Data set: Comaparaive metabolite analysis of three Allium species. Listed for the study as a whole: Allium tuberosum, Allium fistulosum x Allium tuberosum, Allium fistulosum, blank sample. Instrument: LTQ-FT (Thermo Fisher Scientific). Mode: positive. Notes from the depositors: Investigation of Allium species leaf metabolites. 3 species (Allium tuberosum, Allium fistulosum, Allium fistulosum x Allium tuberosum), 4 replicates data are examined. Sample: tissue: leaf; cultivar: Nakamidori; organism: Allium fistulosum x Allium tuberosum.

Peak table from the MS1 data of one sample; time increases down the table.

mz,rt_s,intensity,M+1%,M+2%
810.884,2364,2.9e4,-,-
142.098,2364,2.0e4,-,-
613.165,2366,1.6e4,-,-
612.290,2366,1.5e4,-,-
330.337,2368,3.4e4,-,-
597.304,2368,2.1e4,-,-
540.947,2370,7.6e4,-,-
810.383,2370,3.8e4,-,-
489.037,2370,3.0e4,-,-
609.240,2370,2.4e4,-,-
1355.077,2370,2.1e4,-,-
810.902,2372,7.6e4,-,-
224.012,2372,7.3e4,-,-
1102.671,2372,1.6e4,-,-
338.109,2374,1.7e4,-,-
317.090,2375,9.2e4,-,-
315.097,2375,6.8e4,-,-
235.183,2375,5.3e4,-,-
391.109,2375,5.0e4,-,-
389.105,2375,2.0e4,-,-
630.191,2375,1.8e4,-,-
241.143,2377,2.7e4,-,-
378.025,2377,2.4e4,-,-
540.939,2377,2.0e4,-,-
1120.729,2377,1.4e4,-,-
810.376,2379,4.0e4,-,-
359.749,2379,2.2e4,-,-
463.116,2379,1.6e4,-,-
236.184,2381,7.6e4,-,-
378.029,2381,2.3e4,-,-
481.157,2381,1.4e4,-,-
610.295,2383,3.6e4,-,-
269.814,2383,1.5e4,-,-
142.098,2383,1.5e4,-,-
599.410,2385,8.2e4,42,-
810.379,2387,3.7e4,-,-
249.206,2387,3.5e4,-,-
315.096,2389,7.2e4,-,-
625.276,2389,1.6e4,-,-
297.082,2390,3.6e4,-,-
